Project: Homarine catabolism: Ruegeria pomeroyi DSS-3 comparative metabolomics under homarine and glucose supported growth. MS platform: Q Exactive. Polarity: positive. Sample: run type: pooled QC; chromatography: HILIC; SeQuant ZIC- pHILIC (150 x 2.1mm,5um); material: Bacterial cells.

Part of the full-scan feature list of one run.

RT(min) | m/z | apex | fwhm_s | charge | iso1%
9.30 | 68.0502 | 2.0e4 | 13 | - | -
9.30 | 130.1229 | 1.9e4 | 5 | - | -
9.30 | 316.2847 | 1.9e4 | 17 | - | -
9.30 | 204.1237 | 1.9e4 | 7 | - | -
9.30 | 196.0808 | 1.7e4 | 10 | - | -
9.30 | 151.0867 | 1.7e4 | 28 | - | -
9.31 | 109.1016 | 2.3e4 | 40 | - | -
9.31 | 716.5441 | 2.1e4 | 10 | - | -
9.31 | 244.1909 | 2.0e4 | 35 | - | -
9.33 | 198.9652 | 3.9e4 | 27 | - | -
9.33 | 84.0580 | 2.6e4 | 29 | - | -
9.33 | 227.1376 | 2.0e4 | 13 | - | -
9.33 | 198.0623 | 1.8e4 | 11 | - | -
9.34 | 391.9608 | 2.5e4 | 20 | - | -
9.34 | 210.1126 | 2.1e4 | 19 | - | -
9.34 | 183.9961 | 1.9e4 | 25 | - | -
9.36 | 159.1147 | 3.0e4 | 11 | - | -
9.36 | 197.1285 | 2.0e4 | 22 | - | -
9.37 | 169.0934 | 2.9e4 | 17 | - | -
9.39 | 102.0343 | 3.8e4 | 15 | - | -
9.39 | 75.0972 | 3.5e4 | 14 | - | -
9.39 | 416.2162 | 1.9e4 | 16 | - | -
9.39 | 162.1278 | 1.8e4 | 39 | - | -
9.41 | 60.0674 | 3.3e4 | 8 | - | -
9.41 | 111.0395 | 2.3e4 | 21 | - | -
9.41 | 143.0038 | 2.2e4 | 25 | - | -
9.41 | 355.3682 | 1.9e4 | 101 | - | -
9.42 | 76.1035 | 1.1e5 | 13 | - | -
9.42 | 120.0961 | 3.4e4 | 12 | - | -
9.42 | 124.0760 | 1.9e4 | 8 | - | -
9.44 | 124.1121 | 2.6e4 | 19 | - | -
9.44 | 537.1658 | 1.7e4 | 9 | - | -
9.45 | 106.0529 | 3.5e4 | 15 | - | -
9.45 | 86.0970 | 2.1e4 | 11 | - | -
9.47 | 113.0349 | 1.9e4 | 10 | - | -
9.47 | 67.0298 | 1.8e4 | 33 | - | -
9.49 | 218.1024 | 4.6e4 | 11 | - | -
9.50 | 288.2898 | 1.8e4 | 12 | - | -
9.50 | 332.1857 | 1.7e4 | 8 | - | -
9.52 | 277.1396 | 3.5e4 | 13 | - | -
9.52 | 106.0528 | 2.6e4 | 4 | - | -
9.53 | 156.1384 | 1.8e4 | 39 | - | -
9.53 | 149.0599 | 1.7e4 | 12 | - | -
9.55 | 115.0505 | 4.8e4 | 15 | - | -
9.55 | 119.0494 | 2.1e4 | 15 | - | -
9.55 | 174.1126 | 1.8e4 | 7 | - | -
9.56 | 195.0106 | 2.6e4 | 12 | - | -
9.56 | 160.0969 | 2.3e4 | 8 | - | -
9.56 | 133.0636 | 2.2e4 | 29 | - | -
9.58 | 164.1435 | 9.7e4 | 141 | - | -
9.58 | 136.0758 | 9.5e4 | 17 | - | -
9.58 | 133.0610 | 8.3e4 | 15 | - | -
9.58 | 209.0430 | 5.4e4 | 20 | - | -
9.59 | 166.0863 | 4.3e4 | 13 | - | -
9.59 | 171.1381 | 2.4e4 | 17 | - | -
9.59 | 95.0190 | 2.2e4 | 17 | - | -
9.59 | 65.0268 | 1.7e4 | 6 | - | -
9.61 | 165.0547 | 4.9e4 | 15 | - | -
9.61 | 94.5461 | 3.8e4 | 11 | - | -
9.61 | 123.0443 | 2.7e4 | 13 | - | -
9.61 | 168.9608 | 2.4e4 | 9 | - | -
9.61 | 121.0762 | 2.2e4 | 13 | - | -
9.61 | 182.0770 | 1.9e4 | 6 | - | -
9.61 | 124.0759 | 1.8e4 | 6 | - | -
9.64 | 138.0914 | 8.0e4 | 59 | - | -
9.64 | 95.0497 | 3.1e4 | 9 | - | -
9.64 | 343.0058 | 2.2e4 | 33 | - | -
9.64 | 578.5610 | 1.8e4 | 10 | - | -
9.66 | 66.0346 | 3.6e4 | 28 | - | -
9.67 | 291.1185 | 1.3e5 | 11 | - | -
9.67 | 213.0937 | 3.5e4 | 15 | - | -
9.67 | 200.0437 | 3.1e4 | 7 | - | -
9.67 | 166.9568 | 3.1e4 | 8 | - | -
9.69 | 714.0286 | 6.9e4 | 35 | - | -
9.69 | 666.0547 | 4.8e4 | 32 | - | -
9.69 | 457.1120 | 3.5e4 | 15 | - | -
9.69 | 104.0373 | 3.2e4 | 7 | - | -
9.70 | 136.0216 | 5.0e4 | 12 | - | -
9.70 | 122.5473 | 4.5e4 | 8 | - | -
9.70 | 227.1353 | 3.5e4 | 9 | - | -
9.72 | 239.0693 | 1.2e5 | 10 | - | -
9.72 | 103.1315 | 8.5e4 | 26 | - | -
9.72 | 160.5649 | 5.3e4 | 9 | - | -
9.72 | 821.0702 | 4.6e4 | 20 | - | -
9.72 | 722.0513 | 4.6e4 | 21 | - | -
9.72 | 187.1443 | 4.1e4 | 44 | - | -
9.72 | 102.0554 | 3.9e4 | 13 | - | -
9.73 | 139.1231 | 7.3e4 | 190 | - | -
9.73 | 500.0547 | 6.0e4 | 10 | - | -
9.73 | 126.0551 | 5.0e4 | 12 | - | -
9.73 | 227.1310 | 3.8e4 | 10 | - | -
9.73 | 733.9964 | 2.8e4 | 10 | - | -
9.75 | 716.0249 | 1.1e5 | 41 | - | -
9.75 | 389.0564 | 1.1e5 | 26 | - | -
9.75 | 93.0220 | 8.9e4 | 81 | - | -
9.75 | 557.0527 | 8.6e4 | 11 | 1 | 55
9.75 | 471.5570 | 5.7e4 | 24 | - | -
9.75 | 154.9803 | 5.3e4 | 33 | - | -
9.75 | 145.0626 | 5.0e4 | 11 | - | -
9.75 | 712.5679 | 4.2e4 | 21 | - | -
9.75 | 363.5532 | 4.0e4 | 26 | - | -
9.75 | 548.0657 | 3.5e4 | 22 | - | -
9.76 | 196.0069 | 1.7e5 | 51 | - | -
9.76 | 279.1010 | 1.5e5 | 12 | - | -
9.76 | 171.0764 | 1.5e5 | 12 | - | -
9.76 | 718.0217 | 1.3e5 | 41 | - | -
9.76 | 720.0190 | 1.1e5 | 45 | - | -
9.76 | 270.1483 | 9.2e4 | 18 | - | -
9.76 | 452.0448 | 4.8e4 | 25 | - | -
9.76 | 88.0642 | 4.0e4 | 25 | - | -
9.76 | 100.0874 | 3.5e4 | 17 | - | -
9.76 | 156.0325 | 3.1e4 | 17 | - | -
9.76 | 793.5702 | 2.8e4 | 8 | - | -
9.76 | 392.2875 | 2.6e4 | 38 | - | -
9.78 | 604.0652 | 1.3e5 | 22 | - | -
9.78 | 723.0521 | 1.1e5 | 30 | - | -
9.78 | 169.0722 | 1.0e5 | 9 | - | -
9.78 | 341.0452 | 7.8e4 | 24 | - | -
9.78 | 209.9874 | 5.7e4 | 51 | - | -
9.78 | 443.0579 | 5.2e4 | 13 | - | -
9.78 | 577.5631 | 5.1e4 | 12 | - | -
9.79 | 447.0519 | 1.2e5 | 25 | - | -
9.79 | 366.5489 | 6.1e4 | 23 | - | -
9.79 | 713.5658 | 6.0e4 | 16 | - | -
9.79 | 473.5542 | 5.5e4 | 21 | 1 | 41
9.79 | 878.0662 | 4.3e4 | 28 | - | -
9.79 | 167.1544 | 3.6e4 | 66 | - | -
9.79 | 143.1544 | 3.6e4 | 11 | - | -
9.79 | 205.9865 | 3.5e4 | 29 | - | -
9.79 | 343.0058 | 3.4e4 | 19 | - | -
9.79 | 227.1336 | 3.1e4 | 5 | - | -
9.79 | 232.0441 | 2.4e4 | 22 | - | -
9.81 | 603.0661 | 1.7e5 | 22 | - | -
9.81 | 287.0440 | 1.6e5 | 30 | - | -
9.81 | 339.0483 | 1.2e5 | 23 | - | -
9.81 | 722.0161 | 8.4e4 | 35 | - | -
9.81 | 71.0378 | 5.1e4 | 28 | - | -
9.81 | 714.5645 | 5.0e4 | 23 | - | -
9.81 | 525.5585 | 4.9e4 | 15 | - | -
9.81 | 654.0722 | 4.3e4 | 29 | - | -
9.82 | 656.0699 | 1.6e5 | 27 | - | -
9.82 | 874.0737 | 1.6e5 | 24 | 1 | 79
9.82 | 551.5609 | 5.4e4 | 13 | - | -
9.82 | 416.5565 | 4.7e4 | 21 | - | -
9.82 | 394.0490 | 4.2e4 | 19 | - | -
9.82 | 715.5635 | 3.7e4 | 14 | - | -
9.82 | 84.0563 | 3.4e4 | 23 | - | -
9.84 | 283.0499 | 1.7e5 | 27 | - | -
9.84 | 418.5534 | 1.7e5 | 25 | - | -
9.84 | 395.0475 | 1.5e5 | 29 | - | -
9.84 | 720.0558 | 1.0e5 | 27 | - | -
9.84 | 364.5518 | 6.9e4 | 19 | - | -
9.84 | 313.5457 | 6.4e4 | 15 | - | -
9.84 | 578.5616 | 5.7e4 | 17 | - | -
9.84 | 421.5488 | 5.6e4 | 24 | - | -
9.84 | 819.0722 | 4.5e4 | 26 | - | -
9.84 | 739.5679 | 4.2e4 | 21 | - | -
9.84 | 198.1853 | 3.6e4 | 5 | - | -
9.84 | 244.1180 | 2.8e4 | 7 | - | -
9.84 | 181.9862 | 2.4e4 | 9 | - | -
9.86 | 873.0754 | 1.5e5 | 21 | - | -
9.86 | 445.0550 | 1.2e5 | 23 | - | -
9.86 | 871.0776 | 8.7e4 | 20 | - | -
9.86 | 552.5595 | 6.2e4 | 24 | - | -
9.86 | 344.0414 | 6.0e4 | 22 | - | -
9.86 | 724.0130 | 3.0e4 | 22 | - | -
9.86 | 168.9608 | 2.9e4 | 24 | - | -
9.86 | 817.0763 | 2.9e4 | 12 | - | -
9.87 | 97.0765 | 1.6e5 | 12 | - | -
9.87 | 365.5504 | 6.9e4 | 26 | - | -
9.87 | 397.0445 | 4.2e4 | 27 | - | -
9.87 | 576.5650 | 3.6e4 | 9 | - | -
9.87 | 823.0662 | 3.2e4 | 18 | - | -
9.87 | 524.5601 | 3.1e4 | 11 | - | -
9.87 | 213.0936 | 2.7e4 | 21 | - | -
9.87 | 154.1227 | 2.1e4 | 39 | - | -
9.89 | 450.0479 | 1.5e5 | 31 | - | -
9.89 | 579.5601 | 6.4e4 | 25 | - | -
9.89 | 870.0786 | 5.9e4 | 14 | - | -
9.89 | 580.5591 | 5.4e4 | 18 | - | -
9.89 | 554.5571 | 4.8e4 | 25 | - | -
9.89 | 198.0045 | 4.4e4 | 38 | - | -
9.89 | 555.5558 | 3.5e4 | 23 | - | -
9.89 | 872.5752 | 3.0e4 | 9 | - | -
9.89 | 227.1283 | 2.8e4 | 22 | - | -
9.89 | 602.0673 | 2.8e4 | 6 | - | -
9.89 | 111.0394 | 2.0e4 | 10 | - | -
9.90 | 181.0376 | 1.5e5 | 31 | - | -
9.90 | 872.0767 | 1.4e5 | 22 | - | -
9.90 | 419.5519 | 1.4e5 | 21 | - | -
9.90 | 876.0707 | 1.1e5 | 24 | 1 | 57
9.90 | 420.5506 | 1.1e5 | 22 | - | -
9.90 | 312.5470 | 9.7e4 | 18 | - | -
9.90 | 611.0546 | 7.5e4 | 29 | - | -
9.90 | 367.5474 | 5.1e4 | 18 | - | -
9.90 | 198.1490 | 4.1e4 | 15 | - | -
9.90 | 733.9958 | 3.4e4 | 15 | - | -
9.90 | 550.5628 | 3.3e4 | 15 | - | -
9.90 | 502.0515 | 3.0e4 | 14 | - | -
9.90 | 257.0850 | 2.5e4 | 12 | - | -
9.90 | 791.5728 | 2.5e4 | 6 | - | -
9.90 | 164.1364 | 2.1e4 | 29 | - | -
9.92 | 156.9841 | 1.2e5 | 52 | - | -
9.92 | 664.0577 | 1.1e5 | 25 | - | -
9.92 | 311.5485 | 8.3e4 | 19 | - | -
9.92 | 549.0647 | 8.1e4 | 23 | - | -
9.92 | 337.0514 | 6.3e4 | 24 | - | -
9.92 | 740.5666 | 5.6e4 | 10 | 1 | 71
9.92 | 289.0410 | 5.2e4 | 25 | - | -
9.92 | 601.0693 | 4.0e4 | 26 | - | -
9.92 | 390.0543 | 3.2e4 | 21 | - | -
9.92 | 314.5441 | 3.1e4 | 16 | - | -
9.92 | 659.0656 | 2.5e4 | 16 | - | -
9.92 | 606.5613 | 2.4e4 | 15 | - | -
9.92 | 875.5703 | 2.3e4 | 9 | - | -
9.92 | 156.9777 | 1.8e4 | 19 | - | -
9.93 | 608.0592 | 1.5e5 | 22 | - | -
9.93 | 553.5584 | 6.5e4 | 22 | - | -
9.93 | 449.0487 | 4.2e4 | 28 | - | -
9.93 | 738.5694 | 3.5e4 | 14 | - | -
9.93 | 102.0343 | 3.1e4 | 11 | - | -
9.93 | 504.0127 | 1.8e4 | 11 | - | -
9.95 | 417.5550 | 1.3e5 | 20 | - | -
9.95 | 392.0514 | 7.5e4 | 25 | - | -
9.95 | 505.0482 | 7.0e4 | 30 | - | -
9.95 | 472.5556 | 5.4e4 | 11 | - | -
9.95 | 422.5474 | 3.7e4 | 14 | - | -
9.95 | 793.5703 | 2.6e4 | 8 | - | -
9.96 | 256.0816 | 1.7e5 | 14 | - | -
9.96 | 124.0393 | 9.3e4 | 14 | - | -
9.96 | 200.0077 | 6.6e4 | 56 | - | -
9.96 | 169.0357 | 6.3e4 | 9 | - | -
9.96 | 610.0558 | 6.0e4 | 19 | - | -
9.96 | 526.5574 | 5.6e4 | 13 | - | -
9.96 | 183.0342 | 4.0e4 | 34 | - | -
9.96 | 711.5689 | 3.7e4 | 13 | - | -
9.96 | 523.5621 | 2.6e4 | 6 | - | -
9.96 | 183.9836 | 2.1e4 | 24 | - | -
9.98 | 310.5500 | 5.8e4 | 23 | - | -
9.98 | 498.0577 | 5.7e4 | 20 | - | -
9.98 | 106.0530 | 5.0e4 | 35 | - | -
9.98 | 198.1854 | 2.3e4 | 25 | - | -
9.98 | 94.5474 | 2.2e4 | 20 | - | -
10.00 | 152.9831 | 6.6e4 | 31 | - | -
10.00 | 873.5728 | 2.6e4 | 13 | - | -
10.00 | 193.1336 | 2.1e4 | 25 | - | -
10.00 | 155.1066 | 1.7e4 | 5 | - | -
10.01 | 144.0785 | 3.8e4 | 10 | - | -
10.01 | 67.0424 | 2.5e4 | 84 | - | -
10.01 | 61.0678 | 2.2e4 | 9 | - | -
10.01 | 172.9908 | 2.1e4 | 14 | - | -
10.01 | 144.0881 | 2.1e4 | 8 | - | -
10.01 | 199.1806 | 1.7e4 | 29 | - | -
10.01 | 193.1589 | 1.6e4 | 30 | - | -
10.03 | 207.9836 | 3.9e4 | 37 | - | -
10.03 | 211.9844 | 3.6e4 | 44 | - | -
10.03 | 232.1194 | 3.4e4 | 46 | - | -
10.03 | 162.1126 | 1.7e4 | 10 | - | -
10.05 | 158.9812 | 4.3e4 | 46 | - | -
10.05 | 164.9599 | 2.8e4 | 15 | - | -
10.05 | 115.9578 | 2.5e4 | 16 | - | -
10.05 | 171.0844 | 2.4e4 | 55 | - | -
10.06 | 201.1963 | 3.7e4 | 29 | - | -
10.06 | 174.9946 | 1.7e4 | 14 | - | -
10.06 | 171.1380 | 1.7e4 | 80 | - | -
10.06 | 110.0604 | 1.7e4 | 14 | - | -
10.08 | 198.0107 | 1.7e5 | 51 | 1 | 10
10.08 | 155.1543 | 5.9e4 | 22 | - | -
10.08 | 200.0436 | 3.6e4 | 25 | - | -
10.08 | 230.1024 | 3.5e4 | 11 | - | -
10.08 | 156.1020 | 3.2e4 | 62 | - | -
10.08 | 345.0028 | 2.3e4 | 21 | - | -
10.08 | 192.1749 | 2.2e4 | 53 | - | -
10.08 | 135.0476 | 2.0e4 | 9 | - | -
10.09 | 112.0622 | 5.0e4 | 14 | - | -
10.09 | 157.1700 | 1.9e4 | 70 | - | -
10.09 | 288.2897 | 1.9e4 | 7 | - | -
10.09 | 146.1176 | 1.7e4 | 10 | - | -
10.09 | 184.0970 | 1.7e4 | 7 | - | -
10.11 | 138.0912 | 6.1e4 | 6 | - | -
10.11 | 140.0108 | 3.1e4 | 10 | - | -
10.11 | 96.0449 | 3.0e4 | 38 | - | -
10.11 | 69.0455 | 2.4e4 | 75 | - | -
10.11 | 120.0559 | 1.7e4 | 15 | - | -
10.12 | 160.1333 | 1.2e5 | 12 | 1 | 15
10.12 | 313.9833 | 4.2e4 | 7 | - | -
10.12 | 96.0562 | 2.5e4 | 17 | - | -
10.12 | 202.0409 | 1.9e4 | 7 | - | -
10.14 | 98.9847 | 5.2e4 | 12 | - | -
10.14 | 391.9603 | 1.8e4 | 7 | - | -
10.15 | 184.0303 | 1.1e5 | 23 | - | -
10.15 | 385.1289 | 5.3e4 | 12 | - | -
10.15 | 143.0038 | 3.0e4 | 12 | - | -
10.15 | 159.0172 | 2.1e4 | 12 | - | -
10.15 | 151.1312 | 2.0e4 | 64 | - | -
10.15 | 186.0277 | 1.9e4 | 12 | - | -
10.15 | 244.1909 | 1.8e4 | 63 | - | -
10.15 | 117.0744 | 1.7e4 | 12 | - | -
10.17 | 269.0398 | 8.5e4 | 8 | - | -
10.17 | 141.0065 | 6.7e4 | 18 | - | -
10.17 | 141.0005 | 5.9e4 | 71 | - | -
10.17 | 240.1424 | 3.6e4 | 47 | - | -
10.17 | 226.1076 | 3.4e4 | 8 | - | -
10.17 | 244.1181 | 3.4e4 | 27 | - | -
10.17 | 256.2635 | 3.3e4 | 9 | - | -
10.17 | 269.1109 | 3.1e4 | 10 | - | -
10.17 | 89.0351 | 2.8e4 | 72 | - | -
10.17 | 294.8849 | 2.6e4 | 6 | - | -
10.17 | 234.1853 | 2.2e4 | 70 | - | -
10.17 | 172.0969 | 2.0e4 | 75 | - | -
10.19 | 198.9652 | 6.3e4 | 7 | - | -
10.19 | 200.9623 | 5.1e4 | 6 | - | -
10.19 | 217.8944 | 4.1e4 | 4 | - | -
10.19 | 291.0216 | 3.8e4 | 7 | - | -
10.19 | 163.0733 | 3.2e4 | 6 | - | -
10.19 | 150.0268 | 3.0e4 | 89 | - | -
10.19 | 203.0434 | 2.6e4 | 6 | - | -
10.19 | 256.1657 | 2.6e4 | 31 | - | -
10.19 | 111.0669 | 2.4e4 | 19 | - | -
10.19 | 214.9427 | 2.1e4 | 6 | - | -
10.19 | 112.0761 | 2.1e4 | 78 | - | -
10.19 | 158.0813 | 1.9e4 | 24 | - | -
10.20 | 117.1138 | 1.5e5 | 7 | - | -
10.20 | 80.9485 | 1.4e5 | 8 | - | -
10.20 | 153.0903 | 1.3e5 | 6 | - | -
10.20 | 206.0401 | 6.1e4 | 6 | - | -
10.20 | 82.9455 | 5.9e4 | 7 | - | -
10.20 | 155.0872 | 4.1e4 | 6 | - | -
10.20 | 96.9223 | 3.8e4 | 8 | - | -
10.20 | 185.0921 | 3.3e4 | 8 | - | -
10.20 | 100.0398 | 2.9e4 | 30 | - | -
10.20 | 292.0355 | 2.8e4 | 12 | - | -
10.20 | 106.0529 | 2.6e4 | 11 | - | -
10.20 | 87.0923 | 2.2e4 | 50 | - | -
10.22 | 153.0739 | 2.3e4 | 75 | - | -
10.22 | 182.9962 | 2.2e4 | 4 | - | -
10.22 | 329.2798 | 1.9e4 | 29 | - | -
10.22 | 139.9726 | 1.7e4 | 10 | - | -
10.22 | 154.0863 | 1.7e4 | 65 | - | -
10.22 | 283.0308 | 1.6e4 | 4 | - | -
10.23 | 140.9591 | 3.6e4 | 23 | - | -
10.23 | 184.0580 | 3.4e4 | 9 | - | -
10.23 | 94.5459 | 2.9e4 | 39 | - | -
10.23 | 294.2064 | 2.9e4 | 85 | - | -
10.23 | 122.0814 | 2.8e4 | 34 | - | -
10.23 | 180.9990 | 2.6e4 | 12 | - | -
10.23 | 266.0995 | 2.4e4 | 15 | - | -
10.23 | 206.1025 | 2.1e4 | 50 | - | -
10.23 | 284.1969 | 2.1e4 | 7 | - | -
10.23 | 317.9088 | 1.8e4 | 17 | - | -
10.23 | 121.0763 | 1.7e4 | 44 | - | -
10.25 | 85.0515 | 2.5e4 | 36 | - | -
10.25 | 204.0868 | 2.3e4 | 10 | - | -
10.25 | 275.1350 | 2.1e4 | 19 | - | -
10.25 | 160.0970 | 1.7e4 | 44 | - | -
10.26 | 60.0674 | 4.0e4 | 39 | - | -
10.26 | 236.0727 | 2.6e4 | 30 | - | -
10.26 | 191.1108 | 2.4e4 | 62 | - | -
10.26 | 203.0152 | 2.2e4 | 8 | - | -
10.26 | 204.9103 | 1.9e4 | 14 | - | -
10.30 | 218.9365 | 3.1e4 | 25 | - | -
10.31 | 106.0867 | 1.7e5 | 71 | - | -
10.33 | 258.9165 | 2.7e4 | 46 | - | -
10.35 | 125.1075 | 2.7e4 | 79 | - | -
10.35 | 235.0805 | 1.8e4 | 26 | - | -
10.36 | 106.0529 | 2.4e4 | 13 | - | -
10.38 | 238.1075 | 3.9e4 | 11 | - | -
10.38 | 207.0592 | 2.3e4 | 45 | - | -
10.38 | 318.1123 | 2.0e4 | 58 | - | -
10.38 | 263.1240 | 1.8e4 | 12 | - | -
10.38 | 202.9221 | 1.8e4 | 21 | - | -
10.38 | 124.0759 | 1.7e4 | 55 | - | -
10.41 | 400.8876 | 2.3e4 | 53 | - | -
10.41 | 147.9838 | 2.1e4 | 64 | - | -
10.43 | 60.0674 | 2.7e4 | 8 | - | -
10.43 | 192.0868 | 2.4e4 | 13 | - | -
10.45 | 275.0911 | 4.7e4 | 51 | - | -
10.45 | 278.9033 | 3.8e4 | 51 | - | -
10.46 | 198.9498 | 3.1e4 | 47 | - | -
10.46 | 205.0684 | 2.0e4 | 17 | - | -
10.46 | 277.9610 | 2.0e4 | 43 | - | -
10.48 | 96.9578 | 2.2e4 | 21 | - | -
10.48 | 120.0908 | 1.9e4 | 61 | - | -
10.51 | 143.0485 | 4.8e4 | 26 | - | -
10.53 | 233.0633 | 4.4e4 | 18 | - | -
10.54 | 62.9825 | 7.9e4 | 62 | - | -
10.54 | 60.0673 | 3.0e4 | 7 | - | -
10.56 | 278.9950 | 6.6e4 | 54 | 1 | 27
10.56 | 810.1322 | 3.0e4 | 19 | - | -
10.56 | 277.1396 | 2.7e4 | 10 | - | -
10.58 | 106.0529 | 2.5e4 | 11 | - | -
10.58 | 130.0612 | 1.8e4 | 18 | - | -
10.59 | 74.0608 | 1.2e5 | 45 | - | -
10.61 | 102.0554 | 6.7e4 | 14 | - | -
10.61 | 164.0295 | 4.6e4 | 11 | - | -
10.61 | 181.0116 | 2.5e4 | 45 | - | -
10.61 | 250.1780 | 2.0e4 | 61 | - | -
10.62 | 274.0571 | 2.6e4 | 48 | - | -
10.64 | 128.0708 | 2.5e4 | 26 | - | -
10.64 | 162.9292 | 2.4e4 | 38 | - | -
